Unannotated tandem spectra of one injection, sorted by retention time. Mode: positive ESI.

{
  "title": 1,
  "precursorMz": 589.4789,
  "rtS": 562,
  "mz_values": [179.1384,201.0439,245.2348,277.2152,395.0732,589.4846],
  "intensity_values": [4,34,3,2,66,100]
}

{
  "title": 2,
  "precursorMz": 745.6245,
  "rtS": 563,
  "mz_values": [59.0641,184.0723,428.7395,467.4137,745.6162],
  "intensity_values": [5,2,1,4,100]
}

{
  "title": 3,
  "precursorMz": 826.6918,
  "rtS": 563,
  "mz_values": [184.0732,529.4147,531.4620,533.4565,545.4570,546.5224,741.5814,761.4913,768.6003,791.5444,808.5815,808.7452,809.6596,826.6821],
  "intensity_values": [10,3,3,4,5,3,3,5,3,2,18,8,9,100]
}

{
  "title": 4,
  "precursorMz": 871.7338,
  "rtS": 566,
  "mz_values": [179.1443,195.0355,277.2159,560.4764,575.5107,577.5170,589.4819,613.5525,615.4978,617.5010,853.7344,871.7330],
  "intensity_values": [1,1,8,1,1,16,15,1,23,1,1,100]
}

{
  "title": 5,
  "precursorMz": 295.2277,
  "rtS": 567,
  "mz_values": [55.0570,93.0697,116.9692,134.9830,135.1207,151.1109,152.9874,179.1436,195.0352,212.0937,237.0836,239.1738,277.2163,295.2283],
  "intensity_values": [4,5,67,6,5,3,4,13,91,5,100,5,29,10]
}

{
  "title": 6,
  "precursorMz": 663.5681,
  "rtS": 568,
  "mz_values": [295.2230,369.3430,369.3625,439.2085,495.2666,551.3299,607.3632,607.3891,663.5640],
  "intensity_values": [20,10,7,9,54,25,6,33,100]
}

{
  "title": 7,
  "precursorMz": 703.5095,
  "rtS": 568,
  "mz_values": [149.1325,184.0744,385.2320,509.2952,703.5110],
  "intensity_values": [5,30,18,100,59]
}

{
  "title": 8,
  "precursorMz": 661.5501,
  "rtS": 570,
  "mz_values": [293.2086,661.5480],
  "intensity_values": [10,100]
}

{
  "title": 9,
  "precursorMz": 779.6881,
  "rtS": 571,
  "mz_values": [59.0642,193.0147,221.0491,222.0498,473.3273,474.3287,578.5099,714.5710,726.6129,732.5944,742.2571,744.6221,762.6423,779.6778],
  "intensity_values": [6,3,8,7,9,11,4,5,8,3,6,57,8,100]
}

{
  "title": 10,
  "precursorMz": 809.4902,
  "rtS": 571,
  "mz_values": [184.0675,524.4567,547.4898,549.4868,571.1851,577.5175,578.5151,615.1824,626.5193,722.4774,807.0851,809.4944],
  "intensity_values": [12,25,10,6,3,40,36,25,10,7,15,100]
}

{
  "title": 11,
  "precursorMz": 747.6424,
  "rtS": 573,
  "mz_values": [133.1016,184.0715,575.4875,747.6398],
  "intensity_values": [3,2,10,100]
}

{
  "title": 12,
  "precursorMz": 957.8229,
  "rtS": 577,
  "mz_values": [59.0643,564.2960,763.6122,795.6418,796.6549,845.6574,872.6537,872.6835,897.6480,897.6939,921.6548,957.8159],
  "intensity_values": [5,1,2,1,2,2,2,8,2,1,1,100]
}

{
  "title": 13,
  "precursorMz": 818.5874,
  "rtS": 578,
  "mz_values": [184.0722,519.4429,520.4418,521.4469,546.4616,547.4652,575.4920,600.5049,601.5074,784.5887,800.5767,800.6828,801.6859,818.5924],
  "intensity_values": [40,35,72,71,28,30,18,39,60,22,31,19,52,100]
}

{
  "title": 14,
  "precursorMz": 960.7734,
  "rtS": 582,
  "mz_values": [599.4965,601.5194,615.5010,625.5107,649.5161,651.5270,766.5907,875.6868,900.6392,900.7686,925.7850,943.7288,943.7964,960.7696],
  "intensity_values": [4,4,4,4,26,12,4,9,3,5,21,11,13,100]
}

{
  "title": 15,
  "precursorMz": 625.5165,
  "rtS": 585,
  "mz_values": [93.0714,173.1305,195.0371,199.1468,203.1872,237.0820,265.2548,339.2922,431.1100,625.5170],
  "intensity_values": [1,2,20,1,3,14,3,3,3,100]
}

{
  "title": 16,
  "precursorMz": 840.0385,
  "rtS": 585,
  "mz_values": [550.4889,551.4926,552.4964,577.5118,579.5281,583.4779,626.9886,628.0034,762.5020,774.5364,809.6716,821.7331,822.0289,822.7246],
  "intensity_values": [33,44,54,77,91,62,41,49,26,100,86,30,40,33]
}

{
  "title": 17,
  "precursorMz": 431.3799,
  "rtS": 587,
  "mz_values": [116.9685,134.9790,195.0361,237.0827,431.3816],
  "intensity_values": [28,4,77,100,6]
}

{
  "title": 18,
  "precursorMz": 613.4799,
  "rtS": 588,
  "mz_values": [195.0345,217.1963,613.4809],
  "intensity_values": [17,6,100]
}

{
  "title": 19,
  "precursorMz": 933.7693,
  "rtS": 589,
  "mz_values": [59.0642,575.5029,601.5218,603.5105,603.5353,628.5180,797.6653,848.6787,848.7128,873.6476,873.6893,875.7014,879.7272,933.7641],
  "intensity_values": [4,5,20,2,7,3,3,29,8,5,29,11,3,100]
}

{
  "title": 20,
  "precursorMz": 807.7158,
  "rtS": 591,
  "mz_values": [184.0737,509.4453,517.4279,519.4337,525.4581,527.4560,534.4532,547.4661,549.4867,573.5137,624.5011,797.6635,805.1484,807.7054],
  "intensity_values": [4,1,1,1,1,3,1,5,2,2,2,18,2,100]
}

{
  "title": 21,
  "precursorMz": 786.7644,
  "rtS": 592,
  "mz_values": [184.0738,185.0746,236.2381,264.2675,504.5134,516.5134,530.5269,784.1232,784.2721,786.7704],
  "intensity_values": [94,4,6,18,4,8,4,8,3,100]
}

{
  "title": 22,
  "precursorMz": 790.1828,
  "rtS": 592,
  "mz_values": [184.0717,184.0832,729.9944,772.0435,772.0631,786.6117],
  "intensity_values": [10,8,100,10,5,5]
}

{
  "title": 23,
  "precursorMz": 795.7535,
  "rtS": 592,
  "mz_values": [495.4333,496.4394,497.4492,498.4488,520.4485,521.4501,522.4506,523.4618,524.4656,549.4764,550.4836,576.5057,577.5111,578.5155],
  "intensity_values": [37,64,68,51,39,100,82,29,38,49,55,31,56,88]
}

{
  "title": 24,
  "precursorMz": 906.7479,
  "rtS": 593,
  "mz_values": [561.4864,585.4838,587.5007,609.4858,611.5054,621.4819,623.5013,625.5237,647.4933,823.6775,824.6828,889.7238,899.7058,906.7484],
  "intensity_values": [8,8,7,3,4,3,3,2,2,2,11,8,10,100]
}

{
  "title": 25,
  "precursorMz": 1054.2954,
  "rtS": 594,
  "mz_values": [184.0740,221.0857,281.0518,295.0995,299.0568,341.0270,355.0709,415.0418,429.0847,503.1123,860.0228,973.7183,1037.2632,1054.2993],
  "intensity_values": [7,8,7,4,3,5,14,6,10,7,5,13,3,100]
}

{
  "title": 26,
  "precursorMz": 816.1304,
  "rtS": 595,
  "mz_values": [427.0125,428.0183,517.9315,545.4449,603.0261,604.0266,604.0589,621.0218,621.0504,621.9899,622.0483,622.0743,798.0610,801.6796],
  "intensity_values": [36,61,12,10,52,77,13,15,23,10,45,10,100,8]
}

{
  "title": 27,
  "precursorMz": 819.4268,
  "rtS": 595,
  "mz_values": [519.4412,521.4558,522.4579,523.4713,545.4532,546.4595,547.4725,548.4773,573.4881,574.4916,575.5023,576.5059,601.5224,802.7003],
  "intensity_values": [44,100,41,43,84,41,60,29,59,36,43,27,29,30]
}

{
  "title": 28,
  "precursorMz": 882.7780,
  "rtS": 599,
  "mz_values": [561.4863,571.4690,573.4861,575.5004,583.4692,585.4868,587.5021,589.5186,597.4845,599.5024,601.5164,611.5033,623.5022,865.7280],
  "intensity_values": [100,19,63,30,18,51,65,37,62,57,22,24,25,87]
}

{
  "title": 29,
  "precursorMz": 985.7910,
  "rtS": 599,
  "mz_values": [900.7133,925.6071,925.7206,927.7366,949.7254,985.7922],
  "intensity_values": [100,4,36,18,5,58]
}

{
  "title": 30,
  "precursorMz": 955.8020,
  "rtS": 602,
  "mz_values": [575.5038,597.4787,599.5455,627.5320,645.4921,647.4821,797.6197,925.7265,955.8145],
  "intensity_values": [7,4,5,5,3,4,4,100,27]
}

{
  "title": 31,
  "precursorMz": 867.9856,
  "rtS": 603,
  "mz_values": [313.2879,550.4902,551.5067,552.5083,577.5084,578.5182,579.5234,580.5241,580.5725,597.4771,598.5060,799.6484,854.7225,854.7457],
  "intensity_values": [25,61,28,33,58,98,80,100,21,23,32,31,55,18]
}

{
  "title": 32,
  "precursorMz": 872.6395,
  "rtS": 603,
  "mz_values": [550.4913,573.4803,574.4908,575.4986,576.5047,577.5082,578.5220,579.5241,597.4852,598.4889,599.4929,600.5038,601.5106,855.7316],
  "intensity_values": [19,36,48,87,97,100,24,19,18,69,83,19,18,89]
}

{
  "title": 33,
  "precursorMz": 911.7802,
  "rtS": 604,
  "mz_values": [59.0638,263.2378,337.2746,339.2893,573.4842,575.5015,597.4893,599.5021,601.5187,623.5046,625.5147,826.7090,879.7500,911.7724],
  "intensity_values": [4,2,3,3,3,5,21,36,28,4,4,8,3,100]
}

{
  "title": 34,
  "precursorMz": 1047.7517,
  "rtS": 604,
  "mz_values": [195.0369,203.1766,313.2717,337.2729,575.4979,599.5069,621.4819,621.5002,623.4996,625.5167,647.5050,649.5271,920.7750,1047.7440],
  "intensity_values": [30,3,7,4,100,3,5,7,29,6,36,4,6,22]
}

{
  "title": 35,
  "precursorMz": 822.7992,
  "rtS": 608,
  "mz_values": [521.4532,522.4579,523.4665,524.4749,525.4781,547.4713,548.4738,549.4785,550.4890,551.4930,575.5015,576.5054,577.5097,579.5240],
  "intensity_values": [14,35,54,70,64,25,84,100,33,38,14,55,79,16]
}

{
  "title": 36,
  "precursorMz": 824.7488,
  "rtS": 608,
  "mz_values": [523.4658,524.4675,525.4766,526.4813,527.4862,548.4725,549.4800,550.4852,551.4897,576.5060,577.5103,578.5153,579.5284,824.7504],
  "intensity_values": [12,8,21,8,6,15,17,20,19,11,18,15,7,100]
}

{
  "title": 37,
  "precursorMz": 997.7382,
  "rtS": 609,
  "mz_values": [195.0368,575.4955,623.5021,624.5104,649.5156,650.5222,651.5361,652.5320,652.5686,698.5130,851.7269,977.7259,980.7648,980.7994],
  "intensity_values": [100,16,15,20,37,87,36,46,25,54,27,38,16,22]
}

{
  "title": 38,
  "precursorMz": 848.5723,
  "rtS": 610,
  "mz_values": [547.4718,548.4743,549.4836,550.4871,551.4916,573.4873,574.4911,575.4946,576.5046,577.5095,602.5208,603.5187,830.7257,831.7326],
  "intensity_values": [18,38,49,100,51,34,88,85,72,43,29,20,16,25]
}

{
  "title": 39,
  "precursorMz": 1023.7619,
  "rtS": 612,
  "mz_values": [116.9700,168.9845,195.0355,599.5013,601.5167,625.5057,625.5425,627.5299,627.5683,651.5436,873.7825,877.7051,1023.7732],
  "intensity_values": [9,5,100,7,7,5,4,5,4,4,10,20,34]
}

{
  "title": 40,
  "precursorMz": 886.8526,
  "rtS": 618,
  "mz_values": [563.5003,575.5016,587.5030,589.5181,591.5345,599.5028,601.5183,603.5348,613.5175,615.5300,851.7463,869.7588],
  "intensity_values": [4,4,60,100,10,42,52,5,6,3,4,27]
}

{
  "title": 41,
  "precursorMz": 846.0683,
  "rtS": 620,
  "mz_values": [264.2675,265.2639,266.2757,313.2832,532.4625,571.4733,572.4702,588.5986,589.6155,603.5244,743.6217,827.6959,827.7459],
  "intensity_values": [29,7,28,11,20,10,36,62,31,21,35,100,12]
}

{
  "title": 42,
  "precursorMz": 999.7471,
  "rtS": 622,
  "mz_values": [195.0365,293.2247,341.2916,575.5033,629.5364,651.5353,652.5384,653.5300,874.7919,879.7348,922.6838,939.7373,982.6691,999.7551],
  "intensity_values": [78,8,12,19,16,12,51,12,24,40,20,59,36,100]
}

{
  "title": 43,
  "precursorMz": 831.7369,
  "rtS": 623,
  "mz_values": [263.2360,313.2696,549.4896,551.5097,553.4207,575.5018,577.5187,577.5545,603.5260,603.5499,813.7216,813.7477,831.7399],
  "intensity_values": [1,2,16,22,1,28,12,1,2,2,2,5,100]
}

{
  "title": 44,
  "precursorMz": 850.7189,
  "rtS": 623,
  "mz_values": [549.4855,550.4909,551.4981,552.5052,553.5090,575.5014,576.5053,577.5110,578.5212,579.5252,604.5380,605.5422,833.7476],
  "intensity_values": [10,31,45,45,44,29,100,95,27,26,5,6,4]
}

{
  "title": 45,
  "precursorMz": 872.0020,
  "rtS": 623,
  "mz_values": [262.2562,263.2611,264.2638,265.2737,277.2198,575.5042,587.5881,588.6058,600.5101,601.5268,615.6008,615.6275,853.7151,853.7556],
  "intensity_values": [14,22,36,40,11,29,16,22,11,27,17,28,100,33]
}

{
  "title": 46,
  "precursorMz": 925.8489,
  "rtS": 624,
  "mz_values": [287.2383,339.2909,577.5165,578.5220,603.5352,604.5385,623.5037,624.5059,625.5189,626.5224,627.5345,628.5375,652.5394,908.7784],
  "intensity_values": [10,7,12,18,55,100,10,21,19,38,9,18,11,43]
}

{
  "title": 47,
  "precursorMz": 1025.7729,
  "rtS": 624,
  "mz_values": [116.9691,195.0372,575.4927,577.5219,601.5132,603.5334,651.5289,653.5546,677.5703,879.7432,880.7224,905.7698,933.8088,1025.7805],
  "intensity_values": [9,100,12,24,17,19,27,20,8,8,8,8,13,49]
}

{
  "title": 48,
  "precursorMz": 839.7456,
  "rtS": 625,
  "mz_values": [538.4927,539.4927,540.4963,551.4960,552.5059,553.5062,554.5065,563.5024,564.5046,565.5089,566.5114,578.5182,579.5228,580.5298],
  "intensity_values": [38,72,69,23,18,25,17,23,54,100,82,36,68,47]
}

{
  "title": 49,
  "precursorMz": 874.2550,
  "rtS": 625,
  "mz_values": [263.2367,265.2535,313.2755,551.5049,573.4843,573.6767,575.5028,577.5184,601.5187,602.5181,603.5356,839.7520,857.7567,871.9998],
  "intensity_values": [7,5,4,4,8,3,85,88,100,4,15,5,33,6]
}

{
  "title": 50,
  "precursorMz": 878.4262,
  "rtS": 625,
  "mz_values": [575.5026,576.5016,577.5071,578.5162,579.5228,580.5239,601.5074,602.5243,603.5259,604.5282,606.5444,860.7476,860.7803,876.7782],
  "intensity_values": [13,41,100,92,81,59,11,34,83,79,10,18,11,13]
}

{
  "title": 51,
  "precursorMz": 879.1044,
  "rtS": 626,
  "mz_values": [575.5004,576.5065,577.5093,578.5134,579.5193,580.5275,581.5308,602.5212,603.5225,604.5257,605.5316,606.5436,607.5497,861.7686],
  "intensity_values": [5,24,63,98,100,69,41,19,60,92,68,10,7,27]
}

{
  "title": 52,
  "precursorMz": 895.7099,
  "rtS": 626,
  "mz_values": [262.2559,264.2690,265.2673,392.3877,577.5316,597.4852,612.6077,613.6057,614.6248,615.6223,615.6512,879.7407,893.0555,895.7144],
  "intensity_values": [3,8,5,2,1,2,2,3,6,5,2,22,1,100]
}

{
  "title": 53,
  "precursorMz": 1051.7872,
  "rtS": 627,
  "mz_values": [195.0364,263.2351,265.2518,339.2891,575.5011,577.5152,599.5013,601.5147,603.5302,605.5501,627.5318,865.7538,883.7698,1051.7822],
  "intensity_values": [62,9,11,13,15,40,60,97,100,12,46,7,20,54]
}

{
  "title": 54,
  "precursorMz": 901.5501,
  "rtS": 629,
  "mz_values": [577.5186,578.5193,599.4998,600.5054,601.5174,602.5217,603.5328,604.5349,605.5504,606.5522,627.5344,628.5380,883.7723,884.7734],
  "intensity_values": [38,22,32,24,100,73,86,61,18,11,33,25,21,42]
}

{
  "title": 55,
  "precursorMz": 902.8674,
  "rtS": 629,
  "mz_values": [577.5145,578.5212,579.5255,600.5048,601.5137,602.5219,603.5261,604.5370,605.5405,606.5524,607.5555,628.5367,629.5416,885.7809],
  "intensity_values": [13,28,26,25,50,77,100,61,70,17,18,26,33,52]
}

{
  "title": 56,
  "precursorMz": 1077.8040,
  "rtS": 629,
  "mz_values": [116.9650,152.9924,195.0370,921.7750,1017.5476,1017.8491,1077.8022],
  "intensity_values": [3,4,91,7,7,4,100]
}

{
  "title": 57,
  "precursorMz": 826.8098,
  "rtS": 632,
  "mz_values": [524.4722,525.4799,551.5020,552.5062,553.5091,580.5350,581.5405],
  "intensity_values": [8,7,27,92,100,4,6]
}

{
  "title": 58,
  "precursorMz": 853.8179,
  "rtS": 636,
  "mz_values": [523.4807,524.4852,550.4846,551.4974,552.5097,553.5092,553.5500,554.5079,577.5202,578.5198,579.5264,580.5283,581.5362,582.5428],
  "intensity_values": [6,4,4,18,40,55,4,42,12,51,100,84,7,3]
}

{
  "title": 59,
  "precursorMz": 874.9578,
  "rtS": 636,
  "mz_values": [263.2376,575.5007,577.5172,579.5263,601.5174,603.5342,857.7665],
  "intensity_values": [3,89,87,3,100,15,10]
}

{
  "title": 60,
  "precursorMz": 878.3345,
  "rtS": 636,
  "mz_values": [575.5013,576.5062,577.5181,578.5214,579.5318,580.5368,603.5337,604.5372,860.7758],
  "intensity_values": [6,13,51,100,7,10,29,68,3]
}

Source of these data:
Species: Homo sapiens
Method: QTOF positive mode
Material: plasma
Title: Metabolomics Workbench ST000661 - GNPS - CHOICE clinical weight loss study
